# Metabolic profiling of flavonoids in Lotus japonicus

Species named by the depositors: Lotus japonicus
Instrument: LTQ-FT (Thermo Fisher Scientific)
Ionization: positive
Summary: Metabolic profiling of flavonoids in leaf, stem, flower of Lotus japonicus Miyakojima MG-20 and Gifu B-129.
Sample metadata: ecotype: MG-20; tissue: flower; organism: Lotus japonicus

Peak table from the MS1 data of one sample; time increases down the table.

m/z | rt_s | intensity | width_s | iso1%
480.152 | 2617 | 1.6e5 | 11 | 26
1124.690 | 2617 | 1.5e5 | 116 | 37
485.108 | 2617 | 1.5e5 | 12 | 22
925.246 | 2617 | 9.0e4 | 7 | 58
949.338 | 2617 | 7.4e4 | 9 | 56
252.218 | 2617 | 6.5e4 | 27 | -
250.210 | 2617 | 5.3e4 | 14 | -
261.132 | 2617 | 4.8e4 | 15 | -
929.466 | 2617 | 4.6e4 | 7 | 46
911.455 | 2617 | 4.3e4 | 8 | 46
763.191 | 2617 | 4.1e4 | 7 | 41
991.380 | 2617 | 4.0e4 | 9 | 37
252.095 | 2617 | 3.9e4 | 7 | -
376.034 | 2617 | 3.5e4 | 57 | -
483.154 | 2617 | 3.1e4 | 9 | -
989.270 | 2617 | 3.0e4 | 9 | -
1071.404 | 2617 | 2.8e4 | 10 | 54
509.200 | 2617 | 2.4e4 | 10 | -
947.229 | 2618 | 3.4e4 | 9 | 41
285.171 | 2620 | 5.2e4 | 5 | -
1121.583 | 2623 | 1.3e5 | 10 | 62
1135.561 | 2624 | 9.3e4 | 9 | 56
250.210 | 2624 | 4.9e4 | 13 | -
841.260 | 2624 | 3.1e4 | 9 | 50
272.192 | 2625 | 9.9e4 | 14 | -
267.237 | 2625 | 3.5e4 | 32 | -
271.186 | 2626 | 3.6e4 | 11 | -
378.031 | 2631 | 2.9e4 | 4 | 26
272.192 | 2631 | 9.7e4 | 8 | -
261.132 | 2631 | 4.6e4 | 17 | 10
271.186 | 2632 | 3.5e4 | 8 | -
252.218 | 2634 | 5.8e4 | 4 | -
767.259 | 2635 | 2.9e4 | 11 | 44
449.110 | 2636 | 4.7e4 | 13 | 23
267.237 | 2637 | 3.8e4 | 9 | -
295.268 | 2642 | 4.2e4 | 33 | -
272.192 | 2643 | 8.9e4 | 8 | -
252.218 | 2643 | 6.7e4 | 6 | -
580.335 | 2643 | 3.2e4 | 9 | 33
665.285 | 2645 | 6.5e4 | 10 | 34
261.132 | 2645 | 4.1e4 | 6 | -
507.319 | 2648 | 1.2e5 | 9 | 27
547.311 | 2648 | 5.2e4 | 8 | 29
787.364 | 2648 | 3.9e4 | 9 | 45
542.356 | 2648 | 3.3e4 | 9 | 29
1075.351 | 2649 | 3.8e4 | 13 | 54
272.192 | 2650 | 9.8e4 | 6 | -
271.185 | 2652 | 3.5e4 | 13 | -
433.106 | 2656 | 8.8e4 | 10 | -
272.192 | 2657 | 1.0e5 | 25 | 8
887.207 | 2659 | 6.3e4 | 9 | 46
250.210 | 2659 | 4.8e4 | 15 | -
668.143 | 2659 | 3.2e4 | 8 | 62
295.269 | 2659 | 3.0e4 | 9 | -
455.097 | 2660 | 5.1e4 | 13 | 25
927.139 | 2660 | 2.9e4 | 9 | 42
967.388 | 2660 | 2.7e4 | 10 | 51
261.132 | 2661 | 5.1e4 | 14 | -
452.089 | 2661 | 3.6e4 | 8 | 36
577.083 | 2661 | 2.7e4 | 13 | 33
505.364 | 2663 | 7.9e4 | 428 | -
378.031 | 2663 | 3.2e4 | 56 | -
376.034 | 2664 | 3.4e4 | 28 | -
437.146 | 2665 | 3.5e4 | 10 | -
305.158 | 2667 | 3.9e4 | 94 | -
271.185 | 2667 | 3.7e4 | 19 | -
295.269 | 2667 | 3.7e4 | 19 | -
252.218 | 2668 | 5.2e4 | 13 | -
1093.362 | 2668 | 4.0e4 | 10 | 68
261.132 | 2669 | 4.9e4 | 21 | -
326.024 | 2672 | 1.1e5 | 10 | 15
451.256 | 2672 | 4.9e4 | 9 | 18
250.210 | 2673 | 5.0e4 | 6 | -
315.901 | 2673 | 3.5e4 | 6 | -
685.260 | 2673 | 2.4e4 | 12 | 59
315.650 | 2676 | 6.9e4 | 8 | 22
250.210 | 2676 | 5.4e4 | 7 | -
315.901 | 2676 | 4.3e4 | 12 | -
328.023 | 2676 | 3.3e4 | 15 | -
658.259 | 2676 | 3.0e4 | 13 | 57
577.158 | 2677 | 4.3e4 | 140 | 38
1099.541 | 2677 | 3.2e4 | 12 | 59
315.648 | 2677 | 2.4e4 | 10 | 62
300.203 | 2677 | 2.4e4 | 109 | -
583.335 | 2678 | 3.0e4 | 7 | -
630.801 | 2679 | 3.1e4 | 10 | -
650.273 | 2680 | 1.6e5 | 14 | 67
953.482 | 2680 | 1.2e5 | 10 | 51
627.326 | 2680 | 7.2e4 | 9 | 29
558.270 | 2680 | 6.0e4 | 8 | 51
662.257 | 2680 | 5.4e4 | 14 | 70
550.273 | 2681 | 2.7e4 | 10 | 69
272.192 | 2684 | 9.2e4 | 11 | -
624.292 | 2684 | 8.2e4 | 9 | 69
252.218 | 2685 | 6.0e4 | 17 | -
996.429 | 2686 | 3.1e4 | 44 | -
271.185 | 2686 | 3.0e4 | 5 | -
980.383 | 2686 | 2.9e4 | 7 | 49
985.338 | 2688 | 2.9e4 | 9 | 54
261.132 | 2689 | 4.0e4 | 5 | -
295.268 | 2690 | 3.8e4 | 8 | -
305.158 | 2692 | 3.0e4 | 6 | -
250.210 | 2693 | 5.3e4 | 31 | -
583.335 | 2694 | 6.5e4 | 8 | 31
271.185 | 2694 | 3.8e4 | 16 | -
252.218 | 2695 | 5.9e4 | 11 | -
595.169 | 2695 | 4.4e4 | 125 | -
261.132 | 2695 | 3.9e4 | 7 | -
305.158 | 2697 | 3.4e4 | 9 | -
295.268 | 2699 | 3.9e4 | 11 | -
305.158 | 2700 | 3.3e4 | 5 | -
624.291 | 2703 | 8.0e4 | 8 | 69
376.034 | 2706 | 3.6e4 | 23 | -
378.031 | 2706 | 3.1e4 | 15 | -
261.132 | 2707 | 4.2e4 | 9 | -
272.192 | 2708 | 9.2e4 | 16 | -
354.193 | 2709 | 8.3e4 | 10 | 18
252.218 | 2709 | 5.6e4 | 12 | -
305.158 | 2709 | 3.3e4 | 14 | -
284.208 | 2710 | 2.3e4 | 30 | -
252.218 | 2716 | 5.5e4 | 11 | -
295.268 | 2716 | 3.9e4 | 15 | -
271.185 | 2716 | 3.7e4 | 8 | -
377.043 | 2718 | 1.1e5 | 220 | -
631.280 | 2721 | 8.8e4 | 10 | 34
250.210 | 2722 | 5.2e4 | 9 | -
305.158 | 2722 | 3.7e4 | 19 | -
272.192 | 2725 | 9.9e4 | 11 | 8
651.306 | 2726 | 9.5e4 | 9 | 36
558.270 | 2726 | 4.1e4 | 7 | 58
267.237 | 2726 | 3.5e4 | 20 | -
1115.535 | 2726 | 3.0e4 | 8 | 67
376.034 | 2726 | 3.6e4 | 84 | -
600.362 | 2728 | 4.1e4 | 7 | 24
605.317 | 2728 | 2.8e4 | 8 | 37
507.152 | 2729 | 6.3e4 | 10 | 26
250.210 | 2729 | 5.5e4 | 34 | -
791.280 | 2731 | 4.8e4 | 9 | 45
897.287 | 2733 | 2.4e4 | 7 | 47
1119.566 | 2736 | 3.3e4 | 8 | 66
272.192 | 2739 | 9.9e4 | 18 | -
496.241 | 2739 | 3.1e4 | 8 | -
461.204 | 2739 | 2.4e4 | 10 | -
479.214 | 2739 | 9.0e4 | 10 | 23
252.218 | 2739 | 5.6e4 | 9 | -
501.197 | 2739 | 3.6e4 | 9 | 21
271.185 | 2740 | 3.5e4 | 22 | -
261.132 | 2741 | 4.2e4 | 18 | -
645.281 | 2744 | 2.9e4 | 12 | 77
271.185 | 2746 | 3.7e4 | 17 | -
927.298 | 2747 | 2.4e4 | 9 | 53
378.031 | 2748 | 3.3e4 | 42 | -
429.177 | 2749 | 1.5e5 | 10 | 21
451.160 | 2750 | 3.1e4 | 10 | -
446.204 | 2750 | 2.7e4 | 10 | -
579.137 | 2752 | 4.4e4 | 9 | 27
577.288 | 2754 | 3.2e4 | 9 | 34
628.357 | 2756 | 2.7e4 | 8 | 37
593.320 | 2756 | 9.1e4 | 8 | 30
633.313 | 2757 | 2.9e4 | 8 | 38
305.158 | 2758 | 3.4e4 | 28 | -
272.192 | 2759 | 9.6e4 | 8 | -
252.218 | 2760 | 6.3e4 | 23 | -
549.127 | 2760 | 3.3e4 | 10 | 28
267.237 | 2762 | 3.7e4 | 35 | -
937.280 | 2764 | 2.8e4 | 9 | 44
897.287 | 2765 | 1.4e5 | 8 | 46
250.210 | 2765 | 5.5e4 | 12 | -
535.277 | 2765 | 3.9e4 | 9 | 29
932.324 | 2765 | 2.6e4 | 9 | 42
261.132 | 2767 | 4.1e4 | 7 | -
429.177 | 2767 | 3.8e4 | 10 | -
272.192 | 2768 | 1.1e5 | 5 | -
305.158 | 2768 | 3.3e4 | 11 | -
631.280 | 2768 | 2.7e4 | 9 | 37
507.319 | 2771 | 5.0e4 | 9 | 24
271.185 | 2771 | 3.8e4 | 12 | -
631.299 | 2771 | 3.3e4 | 9 | 53
542.356 | 2772 | 2.4e4 | 9 | -
547.311 | 2773 | 9.5e4 | 9 | 26
252.218 | 2773 | 6.3e4 | 12 | -
250.210 | 2773 | 5.0e4 | 6 | -
272.192 | 2776 | 1.0e5 | 9 | -
295.268 | 2779 | 4.0e4 | 4 | -
271.185 | 2780 | 3.9e4 | 34 | -
250.210 | 2782 | 5.1e4 | 13 | -
295.268 | 2784 | 3.8e4 | 10 | -
261.132 | 2786 | 4.4e4 | 7 | -
487.256 | 2786 | 3.0e4 | 10 | -
505.267 | 2787 | 2.8e4 | 14 | 23
611.290 | 2790 | 2.6e4 | 232 | -
1133.546 | 2790 | 2.5e4 | 8 | 45
261.132 | 2791 | 3.6e4 | 5 | -
272.192 | 2793 | 1.0e5 | 17 | -
917.313 | 2793 | 2.8e4 | 8 | -
365.643 | 2794 | 3.3e4 | 9 | 32
673.288 | 2794 | 1.0e5 | 9 | 34
325.654 | 2794 | 3.4e4 | 8 | 34
252.218 | 2795 | 6.7e4 | 33 | -
713.220 | 2795 | 2.6e4 | 9 | 40
250.210 | 2796 | 5.4e4 | 8 | -
425.094 | 2796 | 2.4e4 | 8 | -
376.034 | 2798 | 3.6e4 | 31 | -
431.229 | 2800 | 9.7e4 | 10 | 22
449.240 | 2800 | 7.7e4 | 9 | 20
1119.566 | 2800 | 7.1e4 | 8 | 60
413.219 | 2800 | 4.1e4 | 9 | -
466.267 | 2801 | 8.0e4 | 9 | 16
305.158 | 2802 | 3.4e4 | 24 | -
641.378 | 2802 | 2.8e4 | 7 | 33
261.132 | 2807 | 4.3e4 | 16 | -
341.140 | 2808 | 4.1e4 | 11 | -
272.192 | 2810 | 9.3e4 | 12 | -
295.268 | 2810 | 4.0e4 | 12 | -
983.360 | 2811 | 2.5e4 | 15 | 47
250.210 | 2812 | 5.0e4 | 14 | -
1125.692 | 2814 | 6.1e4 | 317 | -
272.192 | 2815 | 9.5e4 | 14 | -
407.133 | 2815 | 2.3e4 | 10 | -
305.158 | 2816 | 3.2e4 | 10 | -
487.256 | 2819 | 2.4e4 | 8 | -
649.310 | 2820 | 4.6e4 | 9 | 45
671.292 | 2820 | 2.3e4 | 8 | -
261.132 | 2823 | 4.1e4 | 20 | 12
252.218 | 2824 | 5.5e4 | 5 | -
713.326 | 2825 | 9.6e4 | 9 | 35
250.210 | 2827 | 4.9e4 | 14 | -
547.311 | 2827 | 2.5e4 | 10 | -
525.329 | 2828 | 1.1e5 | 10 | 31
252.218 | 2832 | 5.6e4 | 5 | -
305.158 | 2835 | 3.3e4 | 25 | -
252.218 | 2838 | 5.5e4 | 8 | -
889.433 | 2840 | 4.3e4 | 10 | 46
250.210 | 2841 | 4.9e4 | 10 | -
261.132 | 2842 | 4.4e4 | 21 | -
271.185 | 2844 | 4.1e4 | 39 | -
267.237 | 2844 | 3.0e4 | 23 | -
381.182 | 2846 | 2.3e4 | 9 | -
451.292 | 2849 | 1.2e5 | 10 | 22
473.274 | 2849 | 3.5e4 | 10 | 23
468.319 | 2849 | 2.7e4 | 10 | 29
272.192 | 2850 | 9.8e4 | 8 | -
250.210 | 2851 | 4.9e4 | 10 | -
854.443 | 2852 | 3.3e4 | 8 | 49
801.395 | 2853 | 5.0e4 | 9 | 39
859.398 | 2853 | 4.9e4 | 8 | 37
680.316 | 2853 | 4.3e4 | 9 | 34
819.406 | 2853 | 4.2e4 | 9 | 39
685.271 | 2854 | 4.1e4 | 9 | 28
271.186 | 2854 | 3.7e4 | 8 | -
425.094 | 2854 | 2.4e4 | 10 | -
252.218 | 2855 | 5.4e4 | 17 | -
267.237 | 2856 | 3.1e4 | 7 | -
377.043 | 2859 | 1.1e5 | 114 | -
376.034 | 2859 | 3.8e4 | 48 | -
539.309 | 2860 | 3.2e4 | 8 | -
267.237 | 2861 | 2.7e4 | 5 | -
271.185 | 2862 | 3.8e4 | 6 | -
305.158 | 2862 | 3.6e4 | 13 | -
488.288 | 2864 | 4.5e4 | 10 | 24
272.192 | 2866 | 9.9e4 | 18 | -
509.238 | 2866 | 3.0e4 | 9 | -
549.214 | 2866 | 3.0e4 | 10 | 30
504.283 | 2866 | 2.3e4 | 10 | 23
805.296 | 2868 | 1.1e5 | 10 | 37
252.218 | 2868 | 5.2e4 | 11 | -
845.288 | 2868 | 2.6e4 | 10 | -
271.185 | 2869 | 3.8e4 | 6 | -
252.218 | 2872 | 5.5e4 | 4 | -
271.185 | 2872 | 4.0e4 | 5 | -
250.210 | 2873 | 4.8e4 | 10 | -
889.433 | 2873 | 2.5e4 | 13 | 40
284.208 | 2873 | 2.3e4 | 26 | -
649.290 | 2874 | 3.8e4 | 8 | 33
651.306 | 2875 | 6.8e4 | 9 | 33
295.268 | 2875 | 3.7e4 | 7 | -
267.237 | 2877 | 3.0e4 | 8 | -
272.192 | 2879 | 9.9e4 | 7 | -
252.218 | 2879 | 5.5e4 | 12 | -
261.132 | 2880 | 4.4e4 | 40 | -
267.237 | 2880 | 3.0e4 | 12 | -
631.279 | 2881 | 5.7e4 | 11 | -
382.031 | 2881 | 2.5e4 | 400 | -
271.186 | 2882 | 3.7e4 | 9 | -
250.210 | 2884 | 5.1e4 | 10 | -
678.365 | 2884 | 4.0e4 | 8 | 35
271.185 | 2885 | 4.0e4 | 7 | -
295.268 | 2887 | 4.2e4 | 17 | -
825.265 | 2887 | 2.4e4 | 10 | 49
593.320 | 2890 | 2.9e4 | 8 | 24
451.292 | 2891 | 2.6e4 | 9 | 31
805.296 | 2892 | 5.3e4 | 10 | 50
271.185 | 2894 | 3.8e4 | 7 | -
610.287 | 2896 | 1.4e5 | 541 | -
250.210 | 2897 | 5.2e4 | 12 | -
305.158 | 2897 | 3.6e4 | 48 | -
378.031 | 2898 | 3.4e4 | 174 | -
567.340 | 2899 | 5.3e4 | 11 | 28
250.210 | 2901 | 4.6e4 | 4 | -
608.258 | 2901 | 3.0e4 | 10 | -
613.213 | 2901 | 2.9e4 | 9 | 33
271.185 | 2902 | 4.4e4 | 6 | -
261.132 | 2903 | 4.4e4 | 9 | -
631.279 | 2904 | 4.8e4 | 11 | 37
295.268 | 2908 | 3.6e4 | 10 | -
959.527 | 2908 | 3.1e4 | 9 | 51
743.337 | 2912 | 2.4e4 | 10 | -
461.240 | 2913 | 4.4e4 | 10 | 26
483.222 | 2913 | 3.9e4 | 10 | 28
250.210 | 2915 | 5.1e4 | 22 | -
261.132 | 2916 | 4.0e4 | 8 | 12
271.185 | 2916 | 4.0e4 | 33 | -
305.158 | 2916 | 3.7e4 | 48 | 11
727.378 | 2917 | 1.2e5 | 9 | 32
709.368 | 2917 | 4.2e4 | 8 | 29
267.237 | 2918 | 3.4e4 | 17 | -
261.132 | 2919 | 4.3e4 | 9 | 11
252.218 | 2920 | 5.4e4 | 15 | -
697.339 | 2924 | 3.4e4 | 9 | 85
295.268 | 2926 | 3.9e4 | 32 | -
433.115 | 2927 | 6.7e4 | 15 | 27
252.218 | 2930 | 5.1e4 | 7 | -
261.132 | 2932 | 4.4e4 | 10 | -
376.034 | 2932 | 3.5e4 | 15 | 22
250.210 | 2933 | 4.8e4 | 11 | -
757.293 | 2938 | 2.8e4 | 18 | 48
735.311 | 2940 | 1.0e5 | 11 | 33
752.337 | 2941 | 2.9e4 | 19 | 39
250.210 | 2942 | 5.3e4 | 9 | -
271.185 | 2942 | 3.9e4 | 17 | -
272.192 | 2946 | 1.0e5 | 14 | -
252.218 | 2946 | 5.5e4 | 12 | -
261.132 | 2946 | 4.3e4 | 15 | -
250.210 | 2947 | 5.4e4 | 6 | -
265.144 | 2947 | 2.9e4 | 4 | -
540.949 | 2950 | 3.8e4 | 194 | -
969.387 | 2952 | 4.8e4 | 9 | 40
265.144 | 2953 | 7.6e4 | 10 | 15
267.237 | 2954 | 3.8e4 | 18 | -
577.158 | 2954 | 2.9e4 | 18 | -
551.264 | 2955 | 3.5e4 | 9 | 26
376.034 | 2959 | 3.9e4 | 18 | -
377.043 | 2960 | 1.3e5 | 119 | -
469.356 | 2960 | 1.0e5 | 338 | 31
554.320 | 2960 | 6.9e4 | 8 | 25
559.275 | 2960 | 6.9e4 | 8 | 25
250.210 | 2960 | 5.6e4 | 33 | -
261.132 | 2960 | 4.5e4 | 16 | -
295.269 | 2960 | 3.6e4 | 5 | -
381.037 | 2960 | 3.5e4 | 693 | -
504.283 | 2960 | 2.7e4 | 9 | -
509.238 | 2960 | 2.7e4 | 10 | 30
519.282 | 2961 | 2.4e4 | 8 | -
655.277 | 2962 | 3.8e4 | 10 | 35
1102.707 | 2963 | 4.2e4 | 793 | -
995.489 | 2964 | 2.4e4 | 10 | 61
295.268 | 2965 | 4.2e4 | 17 | -
271.185 | 2967 | 3.7e4 | 6 | -
379.040 | 2968 | 1.1e5 | 1440 | -
305.158 | 2970 | 3.5e4 | 14 | -
707.352 | 2971 | 6.4e4 | 10 | 44
252.218 | 2974 | 5.1e4 | 6 | -
835.401 | 2976 | 6.3e4 | 13 | 50
600.273 | 2976 | 3.7e4 | 10 | 44
272.192 | 2977 | 9.6e4 | 8 | -
376.034 | 2977 | 3.6e4 | 30 | -
875.394 | 2977 | 8.5e4 | 13 | 42
817.390 | 2977 | 7.4e4 | 13 | 47
870.438 | 2977 | 5.8e4 | 12 | -
271.185 | 2977 | 3.9e4 | 6 | -
305.158 | 2977 | 3.4e4 | 20 | -
799.379 | 2978 | 2.8e4 | 12 | 42
871.442 | 2980 | 2.8e4 | 12 | -
446.182 | 2980 | 2.5e4 | 12 | -
272.192 | 2983 | 9.9e4 | 7 | -
261.132 | 2983 | 3.9e4 | 8 | -
295.268 | 2983 | 3.8e4 | 26 | -
811.423 | 2984 | 9.3e4 | 541 | -
252.218 | 2986 | 5.1e4 | 22 | -
540.615 | 2986 | 4.7e4 | 255 | -
317.067 | 2986 | 4.6e4 | 6 | -
811.924 | 2988 | 3.3e4 | 327 | -
378.031 | 2988 | 3.2e4 | 20 | -
272.192 | 2989 | 9.8e4 | 14 | -
271.185 | 2989 | 4.1e4 | 5 | -
261.132 | 2993 | 3.8e4 | 7 | -
305.158 | 2996 | 3.3e4 | 8 | 9
250.210 | 2997 | 4.7e4 | 7 | -
323.125 | 2999 | 3.1e4 | 7 | -
335.031 | 3003 | 3.9e4 | 3 | -
391.286 | 3004 | 9.2e4 | 7 | 19
356.068 | 3004 | 2.5e4 | 7 | -
338.343 | 3005 | 7.2e4 | 6 | -
284.296 | 3005 | 2.6e4 | 18 | -
262.130 | 3005 | 3.5e4 | 15 | -
256.265 | 3005 | 2.6e4 | 16 | -
431.136 | 3006 | 1.2e5 | 8 | 21
284.112 | 3006 | 5.8e4 | 6 | -
631.480 | 3006 | 5.5e4 | 12 | -
733.549 | 3006 | 4.6e4 | 19 | 51
